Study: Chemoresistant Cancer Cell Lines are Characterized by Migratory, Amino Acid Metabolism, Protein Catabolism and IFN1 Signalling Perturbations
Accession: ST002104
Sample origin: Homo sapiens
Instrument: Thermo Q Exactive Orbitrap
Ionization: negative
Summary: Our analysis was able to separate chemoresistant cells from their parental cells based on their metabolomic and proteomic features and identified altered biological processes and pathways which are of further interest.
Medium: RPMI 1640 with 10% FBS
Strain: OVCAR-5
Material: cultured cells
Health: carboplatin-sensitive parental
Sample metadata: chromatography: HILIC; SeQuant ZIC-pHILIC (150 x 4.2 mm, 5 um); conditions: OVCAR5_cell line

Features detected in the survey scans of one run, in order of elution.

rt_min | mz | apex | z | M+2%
13.16 | 287.7973 | 2.8e5 | - | -
13.25 | 164.0384 | 1.6e6 | - | -
13.25 | 234.9255 | 7.6e5 | - | -
13.25 | 490.5959 | 4.2e5 | - | -
13.27 | 232.9279 | 9.5e5 | - | -
13.27 | 331.5546 | 7.4e5 | - | -
13.27 | 202.8997 | 3.9e5 | - | -
13.27 | 248.0205 | 3.3e5 | - | -
13.27 | 494.5919 | 3.3e5 | - | -
13.28 | 686.0982 | 1.2e6 | 1 | -
13.28 | 770.0806 | 2.5e5 | - | -
13.30 | 220.9018 | 3.2e5 | - | -
13.30 | 738.7604 | 2.7e5 | - | -
13.31 | 708.0803 | 4.1e5 | - | -
13.31 | 205.8655 | 2.7e5 | - | -
13.33 | 332.0561 | 2.9e5 | - | -
13.37 | 579.8144 | 2.7e5 | - | -
13.39 | 407.6565 | 3.4e5 | - | -
13.39 | 205.8117 | 3.4e5 | - | -
13.39 | 1036.6511 | 2.7e5 | - | -
13.40 | 96.9880 | 5.3e5 | - | -
13.42 | 160.8489 | 3.0e5 | - | -
13.42 | 253.0925 | 2.6e5 | - | -
13.43 | 250.0363 | 3.0e5 | - | -
13.43 | 290.0879 | 2.7e5 | - | -
13.45 | 102.0558 | 3.6e5 | - | -
13.46 | 90.0275 | 5.1e5 | - | -
13.46 | 492.5937 | 4.0e5 | - | -
13.46 | 294.8901 | 3.0e5 | - | -
13.46 | 308.8638 | 2.9e5 | - | -
13.46 | 307.7606 | 2.6e5 | - | -
13.49 | 113.0242 | 8.4e5 | - | -
13.49 | 285.0200 | 5.1e5 | - | -
13.49 | 87.0085 | 3.3e5 | - | -
13.49 | 211.0009 | 3.0e5 | - | -
13.52 | 245.1252 | 3.6e5 | - | -
13.52 | 242.0514 | 2.7e5 | - | -
13.52 | 263.0378 | 2.7e5 | - | -
13.54 | 153.0167 | 2.4e6 | - | -
13.54 | 161.0453 | 1.1e6 | - | -
13.54 | 143.0347 | 7.8e5 | - | -
13.54 | 346.0551 | 5.6e5 | - | -
13.54 | 367.1045 | 5.4e5 | - | -
13.54 | 364.9446 | 4.3e5 | - | -
13.54 | 101.0242 | 4.2e5 | - | -
13.54 | 131.0347 | 3.4e5 | - | -
13.55 | 330.0801 | 7.3e5 | - | -
13.55 | 119.0347 | 3.5e5 | - | -
13.55 | 390.9838 | 2.6e5 | - | -
13.55 | 111.0061 | 2.5e5 | - | -
13.57 | 245.0273 | 7.9e5 | - | -
13.57 | 496.9481 | 4.8e5 | - | -
13.57 | 216.9701 | 3.1e5 | - | -
13.57 | 768.0385 | 3.1e5 | - | -
13.57 | 509.4899 | 2.8e5 | - | -
13.57 | 320.9549 | 2.6e5 | - | -
13.59 | 308.0982 | 2.2e6 | - | -
13.59 | 201.0377 | 7.4e5 | - | -
13.59 | 139.0010 | 5.1e5 | - | -
13.59 | 541.0557 | 3.3e5 | - | -
13.59 | 176.8170 | 3.1e5 | - | -
13.59 | 312.9524 | 2.9e5 | - | -
13.59 | 412.9664 | 2.6e5 | - | -
13.59 | 276.9538 | 2.5e5 | - | -
13.60 | 436.4979 | 4.9e5 | - | -
13.60 | 520.4800 | 4.1e5 | - | -
13.60 | 558.9482 | 2.6e5 | - | -
13.60 | 440.8105 | 2.5e5 | - | -
13.62 | 87.0086 | 3.0e5 | - | -
13.62 | 500.4705 | 2.8e5 | - | -
13.62 | 551.4786 | 2.7e5 | - | -
13.63 | 746.0566 | 8.5e5 | 1 | -
13.63 | 830.0413 | 5.6e5 | - | -
13.63 | 474.9661 | 4.7e5 | - | -
13.63 | 531.4709 | 4.6e5 | - | -
13.63 | 573.4602 | 3.5e5 | - | -
13.63 | 309.1019 | 3.0e5 | - | -
13.63 | 437.9166 | 2.6e5 | - | -
13.65 | 724.0749 | 2.0e6 | 1 | -
13.65 | 540.0516 | 1.7e6 | - | -
13.65 | 808.0568 | 6.1e5 | - | -
13.65 | 467.4977 | 6.0e5 | - | -
13.65 | 121.0405 | 5.2e5 | - | -
13.65 | 489.4804 | 5.0e5 | - | -
13.65 | 223.8096 | 2.7e5 | - | -
13.65 | 269.7449 | 2.6e5 | - | -
13.66 | 562.0343 | 1.1e6 | - | -
13.66 | 478.4886 | 7.9e5 | 2 | -
13.66 | 706.0659 | 4.5e5 | - | -
13.68 | 188.9718 | 4.6e5 | - | -
13.68 | 228.8936 | 4.2e5 | - | -
13.68 | 652.7880 | 4.1e5 | - | -
13.68 | 188.9102 | 4.0e5 | - | -
13.68 | 425.5067 | 3.1e5 | - | -
13.68 | 203.8020 | 3.0e5 | - | -
13.68 | 162.9364 | 2.9e5 | - | -
13.68 | 205.7993 | 2.7e5 | - | -
13.68 | 162.9737 | 2.6e5 | - | -
13.68 | 352.9448 | 2.6e5 | - | -
13.69 | 738.7584 | 2.5e5 | - | -
13.71 | 96.9879 | 9.4e5 | - | -
13.71 | 557.8399 | 3.2e5 | - | -
13.72 | 100.9824 | 5.5e5 | - | -
13.74 | 272.9365 | 2.7e5 | - | -
13.75 | 165.0401 | 8.3e5 | - | -
13.75 | 197.0216 | 7.3e5 | - | -
13.75 | 188.9110 | 3.4e5 | - | -
13.75 | 306.0761 | 3.3e5 | - | -
13.75 | 486.0603 | 2.8e5 | - | -
13.77 | 592.0237 | 7.3e5 | - | -
13.77 | 614.0056 | 6.8e5 | - | -
13.77 | 226.0482 | 5.5e5 | - | -
13.77 | 140.9836 | 2.7e5 | - | -
13.77 | 303.9085 | 2.7e5 | - | -
13.78 | 207.0035 | 5.6e5 | - | -
13.78 | 254.9883 | 5.5e5 | - | -
13.78 | 468.0233 | 5.3e5 | - | -
13.78 | 298.9521 | 3.0e5 | - | -
13.78 | 307.7605 | 2.7e5 | - | -
13.80 | 402.0772 | 2.0e6 | 1 | -
13.80 | 508.0416 | 1.1e6 | - | -
13.80 | 214.9699 | 8.2e5 | - | -
13.80 | 635.9874 | 6.9e5 | - | -
13.80 | 330.9995 | 4.7e5 | - | -
13.80 | 741.9515 | 3.6e5 | - | -
13.80 | 386.9057 | 3.4e5 | - | -
13.80 | 975.8608 | 2.6e5 | - | -
13.81 | 446.0411 | 2.3e6 | 1 | -
13.81 | 340.0771 | 2.0e6 | 1 | -
13.81 | 530.0239 | 1.7e6 | 1 | -
13.81 | 256.0951 | 1.4e6 | - | -
13.81 | 219.0035 | 7.0e5 | - | -
13.81 | 573.9868 | 6.7e5 | - | -
13.81 | 228.9693 | 5.7e5 | - | -
13.81 | 203.8689 | 4.5e5 | - | -
13.81 | 188.9059 | 4.5e5 | - | -
13.81 | 228.8875 | 4.4e5 | - | -
13.81 | 100.9947 | 4.3e5 | - | -
13.81 | 230.0193 | 3.7e5 | - | -
13.81 | 679.9488 | 2.7e5 | - | -
13.81 | 803.9473 | 2.5e5 | - | -
13.81 | 218.7928 | 2.5e5 | - | -
13.83 | 192.9879 | 2.4e6 | - | -
13.83 | 424.0596 | 2.0e6 | - | -
13.83 | 203.0534 | 2.0e6 | - | -
13.83 | 552.0057 | 1.0e6 | - | -
13.83 | 362.0592 | 9.0e5 | - | -
13.83 | 309.0175 | 8.7e5 | - | -
13.83 | 276.9701 | 6.6e5 | - | -
13.83 | 719.9691 | 5.6e5 | - | -
13.83 | 232.9803 | 4.9e5 | - | -
13.83 | 320.9340 | 4.5e5 | - | -
13.83 | 490.0051 | 3.3e5 | - | -
13.83 | 254.9625 | 3.2e5 | - | -
13.83 | 221.7888 | 3.1e5 | - | -
13.84 | 243.0456 | 1.4e6 | - | -
13.84 | 697.9881 | 4.3e5 | - | -
13.84 | 781.9668 | 3.7e5 | - | -
13.84 | 763.9332 | 3.7e5 | - | -
13.84 | 825.9347 | 3.7e5 | - | -
13.84 | 163.9939 | 3.7e5 | - | -
13.84 | 124.9051 | 3.0e5 | - | -
13.84 | 426.8981 | 2.9e5 | - | -
13.84 | 159.8866 | 2.5e5 | - | -
13.86 | 657.9692 | 5.5e5 | - | -
13.87 | 212.9991 | 3.4e5 | - | -
13.87 | 367.8566 | 3.2e5 | - | -
13.87 | 387.8509 | 2.7e5 | - | -
13.89 | 238.7559 | 3.8e5 | - | -
13.89 | 334.9276 | 3.2e5 | - | -
13.90 | 166.9630 | 4.7e5 | - | -
13.90 | 414.9813 | 4.3e5 | - | -
13.90 | 296.7803 | 2.5e5 | - | -
13.92 | 188.9526 | 4.4e5 | - | -
13.92 | 173.0064 | 3.3e5 | - | -
13.95 | 228.8932 | 5.1e5 | - | -
13.95 | 162.9359 | 3.8e5 | - | -
13.95 | 932.6899 | 3.6e5 | - | -
13.96 | 214.7976 | 1.5e6 | - | -
13.96 | 216.7950 | 9.3e5 | - | -
13.96 | 96.9354 | 6.0e5 | - | -
13.98 | 303.7304 | 3.7e5 | - | -
13.98 | 89.0270 | 2.6e5 | - | -
13.99 | 212.7999 | 1.1e6 | - | -
14.01 | 129.0167 | 5.8e5 | - | -
14.01 | 294.8690 | 5.3e5 | - | -
14.01 | 178.8149 | 5.2e5 | - | -
14.02 | 672.8231 | 6.0e5 | - | -
14.02 | 98.9336 | 4.0e5 | - | -
14.04 | 94.9804 | 1.8e6 | - | -
14.04 | 146.9794 | 7.2e5 | - | -
14.04 | 186.9719 | 6.7e5 | - | -
14.04 | 441.8895 | 5.6e5 | - | -
14.04 | 315.4008 | 3.8e5 | - | -
14.04 | 482.8771 | 2.8e5 | - | -
14.05 | 202.9523 | 8.5e5 | - | -
14.05 | 256.9263 | 7.6e5 | - | -
14.05 | 102.9896 | 6.2e5 | - | -
14.05 | 269.9276 | 3.6e5 | - | -
14.05 | 789.7778 | 3.4e5 | - | -
14.05 | 249.7815 | 3.1e5 | - | -
14.07 | 303.9084 | 7.9e5 | - | -
14.07 | 208.9537 | 6.8e5 | - | -
14.07 | 983.6685 | 4.8e5 | - | -
14.07 | 418.9040 | 4.5e5 | - | -
14.07 | 91.6380 | 4.5e5 | - | -
14.07 | 246.8975 | 4.2e5 | - | -
14.07 | 220.9020 | 3.6e5 | - | -
14.07 | 292.7498 | 3.3e5 | - | -
14.08 | 282.0650 | 4.8e5 | - | -
14.08 | 131.0348 | 4.0e5 | - | -
14.08 | 739.4973 | 3.4e5 | - | -
14.10 | 485.8527 | 9.3e5 | - | -
14.10 | 273.9248 | 8.2e5 | - | -
14.10 | 100.9972 | 5.4e5 | - | -
14.10 | 226.1637 | 3.2e5 | - | -
14.10 | 358.9078 | 3.1e5 | - | -
14.11 | 401.3688 | 2.3e6 | - | -
14.11 | 101.9888 | 8.3e5 | - | -
14.11 | 716.7861 | 6.7e5 | - | -
14.11 | 560.3149 | 5.5e5 | - | -
14.11 | 822.7513 | 4.3e5 | - | -
14.11 | 379.3866 | 4.0e5 | - | -
14.11 | 420.8372 | 3.3e5 | - | -
14.13 | 654.7867 | 1.5e6 | - | -
14.13 | 295.4047 | 1.4e6 | - | -
14.13 | 758.7759 | 8.4e5 | - | -
14.13 | 188.9215 | 7.2e5 | - | -
14.13 | 218.0665 | 5.5e5 | - | -
14.13 | 124.9715 | 3.8e5 | - | -
14.13 | 950.6890 | 3.1e5 | - | -
14.15 | 473.8587 | 2.2e6 | - | -
14.15 | 451.8768 | 1.1e6 | - | -
14.15 | 707.7685 | 6.8e5 | - | -
14.15 | 91.6382 | 5.6e5 | - | -
14.15 | 162.9739 | 5.3e5 | - | -
14.15 | 580.3156 | 5.0e5 | - | -
14.15 | 188.9526 | 4.8e5 | - | -
14.15 | 100.9728 | 4.4e5 | - | -
14.15 | 683.4384 | 4.3e5 | - | -
14.15 | 188.9619 | 3.5e5 | - | -
14.15 | 390.8785 | 3.2e5 | - | -
14.15 | 144.9544 | 2.9e5 | - | -
14.16 | 335.8989 | 2.6e6 | - | -
14.16 | 246.9421 | 1.9e6 | - | -
14.16 | 124.0013 | 1.5e6 | - | -
14.16 | 601.8050 | 1.1e6 | - | -
14.16 | 167.9605 | 1.0e6 | - | -
14.16 | 164.9639 | 8.7e5 | - | -
14.16 | 844.7251 | 7.6e5 | - | -
14.16 | 897.7052 | 6.8e5 | - | -
14.16 | 877.7048 | 5.4e5 | - | -
14.16 | 780.7572 | 4.9e5 | - | -
14.16 | 268.9091 | 4.1e5 | - | -
14.18 | 568.8317 | 2.6e6 | - | -
14.18 | 504.8588 | 1.5e6 | - | -
14.18 | 442.8614 | 9.8e5 | - | -
14.18 | 599.8320 | 9.0e5 | - | -
14.18 | 123.9707 | 6.2e5 | - | -
14.18 | 228.8939 | 6.0e5 | - | -
14.18 | 809.7883 | 5.4e5 | - | -
14.18 | 800.7693 | 4.8e5 | - | -
14.18 | 290.9319 | 4.4e5 | - | -
14.19 | 368.3827 | 2.1e6 | 2 | -
14.19 | 557.8406 | 1.4e6 | - | -
14.19 | 409.8857 | 1.0e6 | - | -
14.19 | 886.7238 | 9.1e5 | - | -
14.19 | 390.3778 | 7.4e5 | - | -
14.19 | 714.8142 | 6.2e5 | - | -
14.19 | 749.7593 | 6.0e5 | - | -
14.19 | 294.9372 | 5.2e5 | - | -
14.19 | 442.8898 | 4.6e5 | - | -
14.19 | 893.7687 | 3.6e5 | - | -
14.21 | 230.9357 | 1.9e6 | - | -
14.21 | 524.8673 | 1.8e6 | - | -
14.21 | 747.7865 | 7.7e5 | - | -
14.21 | 641.8229 | 7.5e5 | - | -
14.21 | 418.9022 | 5.3e5 | - | -
14.21 | 165.0401 | 3.8e5 | - | -
14.21 | 297.9874 | 3.7e5 | - | -
14.21 | 173.0061 | 3.0e5 | - | -
14.22 | 341.9778 | 2.3e6 | - | -
14.22 | 420.8777 | 1.5e6 | - | -
14.22 | 771.7410 | 1.2e6 | - | -
14.22 | 630.8317 | 9.4e5 | - | -
14.22 | 683.8138 | 7.7e5 | - | -
14.22 | 760.7507 | 6.8e5 | - | -
14.22 | 931.6900 | 6.0e5 | - | -
14.22 | 487.9356 | 5.8e5 | - | -
14.22 | 486.8541 | 5.8e5 | - | -
14.22 | 168.9613 | 5.7e5 | - | -
14.22 | 474.3601 | 4.4e5 | - | -
14.22 | 666.2788 | 4.4e5 | - | -
14.22 | 298.0152 | 4.0e5 | - | -
14.22 | 593.9017 | 3.7e5 | - | -
14.24 | 579.8129 | 2.5e6 | - | -
14.24 | 453.8492 | 1.9e6 | - | -
14.24 | 96.9879 | 1.4e6 | - | -
14.24 | 738.7584 | 1.3e6 | - | -
14.24 | 444.4010 | 1.2e6 | - | -
14.24 | 381.9709 | 1.1e6 | - | -
14.24 | 363.9602 | 1.1e6 | - | -
14.24 | 674.7952 | 1.1e6 | - | -
14.24 | 314.9171 | 6.6e5 | - | -
14.24 | 236.0150 | 5.5e5 | - | -
14.24 | 833.7386 | 5.0e5 | - | -
14.24 | 527.3413 | 4.8e5 | - | -
14.24 | 168.0274 | 4.1e5 | - | -
14.24 | 983.6696 | 3.6e5 | - | -
14.24 | 234.9808 | 3.5e5 | - | -
14.25 | 665.7768 | 2.8e6 | - | -
14.25 | 1014.6695 | 2.4e6 | - | -
14.25 | 526.8383 | 2.2e6 | - | -
14.25 | 685.7762 | 1.9e6 | - | -
14.25 | 652.8107 | 1.1e6 | - | -
14.25 | 550.3815 | 1.0e6 | - | -
14.25 | 455.4081 | 9.7e5 | - | -
14.25 | 791.7411 | 8.7e5 | - | -
14.25 | 508.3887 | 6.2e5 | - | -
14.27 | 348.8875 | 1.9e6 | - | -
14.27 | 391.4195 | 1.2e6 | - | -
14.27 | 276.0073 | 1.1e6 | - | -
14.27 | 705.7956 | 1.0e6 | - | -
14.27 | 736.7957 | 9.2e5 | - | -
14.27 | 190.9546 | 9.1e5 | - | -
14.27 | 614.7997 | 7.6e5 | - | -
14.27 | 357.9067 | 7.2e5 | - | -
14.27 | 613.2967 | 5.6e5 | - | -
14.27 | 163.9938 | 3.6e5 | - | -
14.27 | 203.8686 | 2.8e5 | - | -
14.28 | 413.4165 | 1.2e6 | - | -
14.28 | 192.0252 | 1.2e6 | - | -
14.28 | 257.9966 | 8.3e5 | - | -
14.28 | 190.0093 | 7.8e5 | - | -
14.28 | 643.7956 | 6.9e5 | - | -
14.28 | 727.7769 | 6.0e5 | - | -
14.28 | 486.4067 | 6.0e5 | - | -
14.28 | 274.9256 | 5.4e5 | - | -
14.28 | 932.6891 | 3.4e5 | - | -
14.30 | 254.0256 | 1.8e6 | - | -
14.30 | 515.8493 | 1.8e6 | - | -
14.30 | 402.8704 | 1.6e6 | - | -
14.30 | 325.9035 | 1.5e6 | - | -
14.30 | 802.7411 | 1.5e6 | - | -
14.30 | 621.8137 | 1.5e6 | - | -
14.30 | 610.8228 | 1.2e6 | - | -
14.30 | 663.8047 | 1.0e6 | - | -
14.30 | 694.8044 | 1.0e6 | - | -
14.30 | 150.0169 | 6.8e5 | - | -
14.30 | 637.8949 | 6.6e5 | - | -
14.30 | 528.3993 | 4.7e5 | - | -
14.30 | 813.7316 | 4.0e5 | - | -
14.31 | 537.8317 | 1.5e6 | - | -
14.31 | 424.4075 | 1.1e6 | - | -
14.31 | 696.7763 | 9.8e5 | - | -
14.31 | 535.8591 | 5.6e5 | - | -
14.31 | 603.3617 | 5.6e5 | - | -
14.31 | 725.8050 | 5.6e5 | - | -
14.31 | 970.6825 | 5.0e5 | - | -
14.31 | 463.8702 | 4.5e5 | - | -
14.31 | 334.9281 | 4.1e5 | - | -
14.31 | 228.8868 | 3.9e5 | - | -
14.31 | 789.7767 | 3.2e5 | - | -
14.31 | 103.4123 | 3.1e5 | - | -
14.33 | 632.7955 | 1.4e6 | - | -
14.33 | 466.3991 | 1.2e6 | - | -
14.33 | 1098.6507 | 9.9e5 | - | -
14.33 | 168.9727 | 5.6e5 | - | -
14.33 | 487.9704 | 5.4e5 | - | -
14.33 | 689.3172 | 5.2e5 | - | -
14.33 | 645.3534 | 4.4e5 | - | -
14.33 | 143.9912 | 4.0e5 | - | -
14.34 | 382.4186 | 1.4e6 | - | -
14.34 | 509.9497 | 1.1e6 | - | -
14.34 | 128.0350 | 1.0e6 | - | -
14.34 | 493.8679 | 8.7e5 | - | -
14.34 | 163.9632 | 8.5e5 | - | -
14.34 | 402.4262 | 8.2e5 | - | -
14.34 | 561.3727 | 6.0e5 | - | -
14.34 | 432.3693 | 5.7e5 | - | -
14.34 | 700.3091 | 5.0e5 | - | -
14.34 | 166.9642 | 4.6e5 | - | -
14.34 | 739.4955 | 3.2e5 | - | -
14.34 | 283.2641 | 3.1e5 | - | -
14.34 | 176.0713 | 3.1e5 | - | -
14.36 | 553.9133 | 2.8e6 | 1 | -
14.36 | 469.9351 | 2.7e6 | - | -
14.36 | 531.9353 | 2.2e6 | - | -
14.36 | 381.9835 | 2.1e6 | - | -
14.36 | 659.8790 | 1.1e6 | - | -
14.36 | 313.9172 | 1.0e6 | - | -
14.36 | 508.8358 | 9.9e5 | - | -
14.36 | 871.8058 | 6.3e5 | - | -
14.36 | 497.3985 | 6.3e5 | - | -
14.36 | 742.2999 | 6.2e5 | - | -
14.36 | 141.0166 | 6.1e5 | - | -
14.36 | 150.9622 | 5.9e5 | - | -
14.36 | 91.6384 | 5.7e5 | - | -
14.36 | 581.3807 | 5.6e5 | - | -
14.36 | 588.8402 | 5.3e5 | - | -
